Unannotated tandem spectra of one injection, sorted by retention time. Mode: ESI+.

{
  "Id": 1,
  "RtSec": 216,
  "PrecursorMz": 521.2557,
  "msms": {"521.254": 1000, "136.076": 113, "129.101": 100, "120.079": 91, "170.082": 82, "213.122": 81, "116.072": 76, "197.130": 71, "230.115": 69, "215.080": 68, "263.096": 62, "271.100": 61, "341.214": 60, "110.072": 58, "274.098": 58, "221.130": 58, "319.111": 57, "103.062": 56}
}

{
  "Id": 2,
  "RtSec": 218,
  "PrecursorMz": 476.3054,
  "msms": {"133.085": 1000, "136.074": 975, "177.111": 459, "229.155": 440, "156.075": 405, "200.128": 395, "129.102": 371, "201.125": 359, "186.114": 299, "193.092": 299, "254.117": 293, "120.077": 275, "474.177": 275, "249.111": 266, "179.112": 261, "245.090": 260, "221.091": 245, "295.099": 245}
}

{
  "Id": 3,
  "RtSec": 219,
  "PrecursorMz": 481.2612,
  "msms": {"481.262": 1000, "163.039": 143, "479.204": 125, "226.114": 117, "309.079": 116, "166.084": 115, "156.012": 114, "313.069": 110, "183.111": 101, "243.130": 100, "129.101": 98, "169.050": 93, "207.108": 90, "374.170": 89, "211.069": 88, "185.093": 88, "434.174": 88, "141.068": 86}
}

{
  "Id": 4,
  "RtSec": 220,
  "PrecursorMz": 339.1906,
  "msms": {"196.096": 1000, "197.080": 342, "136.076": 250, "164.069": 132, "151.075": 103, "137.082": 82, "182.081": 81, "198.087": 65, "126.091": 65, "194.115": 49, "122.061": 45, "137.061": 41, "154.086": 36, "120.082": 36, "244.134": 31, "165.061": 30}
}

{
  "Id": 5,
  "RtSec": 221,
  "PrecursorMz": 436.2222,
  "msms": {"348.124": 1000, "436.220": 739, "291.067": 545, "419.192": 520, "146.038": 284, "265.086": 260, "349.128": 250, "420.197": 238, "120.079": 219, "129.102": 206, "180.100": 192, "136.073": 183, "347.137": 175, "145.027": 174, "177.094": 168, "187.108": 160, "293.082": 158, "215.074": 147}
}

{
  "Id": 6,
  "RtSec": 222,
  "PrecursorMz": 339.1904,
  "msms": {"196.096": 1000, "197.081": 374, "136.074": 236, "181.097": 150, "137.058": 142, "164.067": 122, "120.082": 77, "163.085": 68, "110.070": 65, "194.116": 65, "165.054": 64, "265.088": 61, "296.097": 60, "337.118": 58, "209.166": 58, "135.096": 57, "182.078": 56, "199.087": 56}
}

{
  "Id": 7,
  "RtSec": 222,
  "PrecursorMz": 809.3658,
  "msms": {"244.092": 1000, "343.160": 662, "444.209": 289, "237.122": 269, "426.198": 237, "573.254": 235, "555.239": 225, "216.097": 223, "231.097": 216, "809.358": 165, "378.165": 153, "467.213": 149, "245.095": 148, "312.156": 146, "226.081": 138, "556.239": 127, "720.325": 113, "445.212": 107}
}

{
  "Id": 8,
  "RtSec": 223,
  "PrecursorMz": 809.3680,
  "msms": {"244.091": 1000, "343.161": 638, "216.097": 396, "237.123": 395, "444.211": 283, "231.096": 257, "555.239": 249, "426.199": 204, "312.157": 169, "155.069": 163, "573.246": 156, "120.080": 147, "456.175": 139, "809.356": 135, "245.093": 127, "467.207": 123, "344.166": 122, "201.125": 118}
}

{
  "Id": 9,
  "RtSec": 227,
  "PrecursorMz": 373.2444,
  "msms": {"157.133": 1000, "120.081": 388, "129.101": 338, "143.118": 334, "137.023": 303, "207.065": 280, "185.126": 272, "132.103": 219, "200.139": 218, "255.119": 217, "189.122": 204, "137.057": 202, "256.098": 187, "189.087": 186, "211.102": 185, "257.127": 178, "291.139": 176, "156.097": 171}
}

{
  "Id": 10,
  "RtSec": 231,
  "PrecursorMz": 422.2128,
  "msms": {"422.209": 1000, "362.193": 501, "120.081": 459, "293.134": 365, "237.124": 311, "133.063": 281, "344.185": 229, "420.208": 214, "136.074": 210, "294.132": 199, "241.131": 184, "180.098": 183, "196.059": 176, "404.216": 164, "215.141": 163, "157.134": 160, "100.075": 156, "110.070": 156}
}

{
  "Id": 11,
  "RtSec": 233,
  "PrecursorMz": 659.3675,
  "msms": {"287.132": 1000, "216.096": 751, "358.173": 734, "201.123": 680, "443.261": 484, "155.067": 421, "116.072": 359, "471.260": 354, "136.076": 302, "299.134": 285, "143.068": 272, "187.139": 272, "129.099": 263, "169.093": 253, "261.124": 248, "424.200": 244, "158.079": 240, "168.112": 235}
}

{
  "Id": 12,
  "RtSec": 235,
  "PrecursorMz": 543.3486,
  "msms": {"185.128": 1000, "143.117": 632, "157.132": 511, "341.216": 511, "171.111": 408, "270.180": 400, "284.199": 370, "203.137": 289, "426.309": 262, "157.094": 239, "313.220": 233, "239.170": 225, "229.151": 191, "253.188": 186, "120.080": 185, "454.298": 180, "228.133": 180, "260.159": 173}
}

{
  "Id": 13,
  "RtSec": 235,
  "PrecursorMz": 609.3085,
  "msms": {"609.307": 1000, "187.139": 56, "235.107": 48, "201.100": 46, "177.050": 44, "136.075": 43, "194.077": 42, "171.151": 39, "212.105": 33, "298.147": 32, "245.077": 32, "215.139": 31, "188.102": 30, "181.045": 29, "273.081": 29, "156.075": 29, "231.102": 28, "274.110": 28}
}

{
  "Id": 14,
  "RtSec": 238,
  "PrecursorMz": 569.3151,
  "msms": {"569.317": 1000, "231.108": 132, "227.095": 129, "352.088": 127, "213.120": 122, "120.082": 112, "173.128": 102, "141.101": 99, "298.141": 92, "363.163": 91, "155.072": 89, "510.148": 88, "213.160": 87, "129.100": 86, "279.154": 85, "237.072": 83, "130.084": 82, "299.145": 82}
}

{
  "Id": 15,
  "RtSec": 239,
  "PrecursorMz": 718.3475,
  "msms": {"387.135": 1000, "290.082": 787, "500.214": 423, "201.126": 331, "388.134": 281, "429.272": 253, "472.226": 234, "215.140": 232, "195.070": 226, "359.141": 219, "613.305": 212, "141.054": 193, "376.152": 188, "255.151": 187, "361.198": 184, "295.096": 182, "291.082": 178, "213.126": 174}
}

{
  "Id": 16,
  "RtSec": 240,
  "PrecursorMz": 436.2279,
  "msms": {"436.230": 1000, "253.089": 959, "120.082": 598, "136.075": 552, "419.197": 538, "223.155": 508, "290.080": 446, "110.070": 426, "129.106": 426, "118.084": 414, "400.162": 407, "173.130": 399, "225.096": 383, "291.064": 378, "247.135": 361, "390.239": 351, "167.151": 334, "133.062": 327}
}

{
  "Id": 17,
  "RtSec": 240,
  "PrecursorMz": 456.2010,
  "msms": {"153.055": 1000, "195.065": 875, "311.089": 348, "136.074": 308, "180.098": 248, "454.205": 244, "110.070": 203, "177.054": 203, "179.116": 202, "214.112": 191, "193.086": 188, "201.125": 188, "314.127": 188, "240.134": 175, "453.209": 174, "147.088": 173, "129.100": 172, "120.082": 170}
}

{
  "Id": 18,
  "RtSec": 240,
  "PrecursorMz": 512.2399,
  "msms": {"387.155": 1000, "229.155": 408, "120.081": 295, "136.073": 274, "388.158": 272, "373.145": 242, "297.077": 235, "187.149": 228, "156.076": 216, "372.131": 212, "317.178": 196, "321.106": 192, "187.104": 189, "201.120": 188, "181.109": 179, "213.159": 175, "159.116": 173, "389.169": 171}
}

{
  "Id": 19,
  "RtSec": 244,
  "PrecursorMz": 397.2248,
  "msms": {"129.102": 1000, "173.127": 988, "120.081": 613, "209.094": 549, "233.163": 464, "174.134": 415, "226.116": 372, "244.125": 369, "121.084": 311, "130.106": 311, "304.164": 289, "291.123": 257, "258.160": 253, "373.183": 243, "201.121": 213, "391.196": 207, "270.182": 205, "340.169": 205}
}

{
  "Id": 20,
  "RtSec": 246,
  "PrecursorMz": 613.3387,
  "msms": {"613.341": 1000, "120.081": 288, "280.162": 186, "215.138": 180, "185.082": 171, "180.105": 149, "155.074": 138, "295.146": 137, "611.281": 135, "289.096": 122, "292.112": 122, "611.220": 121, "430.242": 120, "205.094": 118, "150.051": 108, "187.106": 107, "237.085": 107, "198.077": 105}
}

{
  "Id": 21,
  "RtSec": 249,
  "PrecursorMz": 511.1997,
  "msms": {"122.071": 1000, "511.198": 952, "123.078": 282, "139.097": 253, "136.078": 232, "167.093": 207, "327.102": 190, "351.159": 188, "388.187": 188, "180.105": 179, "198.090": 170, "169.091": 167, "171.071": 167, "221.135": 161, "317.117": 157, "219.121": 155, "412.314": 149, "509.245": 143}
}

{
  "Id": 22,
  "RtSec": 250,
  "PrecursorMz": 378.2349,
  "msms": {"120.080": 1000, "188.070": 192, "319.167": 192, "233.160": 175, "146.064": 166, "172.114": 155, "219.147": 152, "151.068": 147, "134.096": 141, "129.100": 134, "235.102": 133, "273.161": 125, "376.178": 122, "141.108": 117, "256.102": 112, "281.135": 112, "199.119": 111, "299.131": 109}
}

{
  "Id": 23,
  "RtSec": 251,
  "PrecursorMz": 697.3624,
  "msms": {"697.360": 1000, "244.120": 41, "201.122": 36, "102.060": 35, "229.152": 34, "120.085": 34, "203.127": 31, "262.201": 31, "150.088": 29, "181.051": 27, "695.285": 25, "155.063": 25, "313.125": 25, "391.191": 25, "180.104": 24, "129.102": 24, "495.205": 24, "549.220": 24}
}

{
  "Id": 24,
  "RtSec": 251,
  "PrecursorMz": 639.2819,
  "msms": {"315.134": 1000, "639.289": 493, "316.138": 191, "637.337": 89, "287.139": 83, "226.104": 79, "140.068": 78, "417.168": 68, "637.269": 63, "255.115": 61, "340.179": 61, "164.071": 59, "577.210": 57, "267.104": 56, "342.154": 56, "621.259": 55, "155.075": 54, "299.137": 54}
}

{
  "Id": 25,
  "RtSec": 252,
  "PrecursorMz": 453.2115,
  "msms": {"150.054": 1000, "281.125": 390, "287.138": 285, "120.079": 260, "263.114": 253, "159.091": 241, "201.124": 205, "136.076": 203, "180.100": 174, "228.074": 161, "205.087": 158, "152.073": 157, "249.098": 156, "349.068": 153, "320.136": 151, "261.100": 148, "132.086": 143, "181.173": 142}
}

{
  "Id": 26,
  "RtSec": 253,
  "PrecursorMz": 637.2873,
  "msms": {"315.134": 1000, "316.136": 263, "164.071": 81, "182.080": 75, "180.101": 67, "317.142": 66, "287.142": 62, "177.109": 62, "190.073": 61, "315.086": 56, "251.105": 55, "297.122": 54, "136.075": 52, "411.168": 51, "377.170": 51, "452.214": 51, "285.114": 48, "305.151": 47}
}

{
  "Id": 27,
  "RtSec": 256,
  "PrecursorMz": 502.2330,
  "msms": {"229.153": 1000, "309.145": 440, "256.072": 179, "159.059": 175, "230.157": 126, "274.084": 118, "136.075": 113, "150.056": 111, "326.115": 107, "267.138": 91, "167.080": 91, "182.079": 86, "229.063": 78, "310.148": 75, "120.080": 74, "187.066": 65, "139.087": 65, "155.078": 63}
}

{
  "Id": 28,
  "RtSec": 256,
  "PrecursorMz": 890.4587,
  "msms": {"457.265": 1000, "890.459": 576, "458.261": 560, "182.079": 545, "227.107": 541, "340.187": 541, "333.150": 455, "155.067": 381, "888.422": 326, "444.232": 314, "120.078": 300, "173.083": 286, "887.388": 283, "231.117": 264, "180.101": 252, "245.049": 243, "533.255": 243, "237.117": 240}
}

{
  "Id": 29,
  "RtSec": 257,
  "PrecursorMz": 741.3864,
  "msms": {"741.388": 1000, "398.150": 34, "185.096": 34, "155.069": 34, "314.170": 31, "159.067": 30, "229.126": 30, "450.199": 30, "207.107": 28, "182.078": 27, "229.095": 27, "739.357": 26, "501.184": 26, "132.102": 25, "311.143": 25, "312.139": 25, "215.136": 24, "379.156": 24}
}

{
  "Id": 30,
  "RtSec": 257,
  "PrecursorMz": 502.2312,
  "msms": {"229.154": 1000, "309.139": 464, "230.155": 269, "120.080": 208, "136.074": 187, "500.267": 164, "326.117": 156, "375.158": 153, "166.089": 142, "167.079": 138, "256.070": 135, "180.099": 132, "198.113": 127, "267.138": 127, "159.058": 125, "201.120": 122, "183.146": 120, "227.092": 120}
}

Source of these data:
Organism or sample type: Homo sapiens
Instrument: maXis
Study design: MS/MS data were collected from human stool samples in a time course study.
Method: maXis instrument, MS/MS
Material: stool
Study: Human Stool Study from Human Stool
Tags: Human, Time Course, Stool
Repository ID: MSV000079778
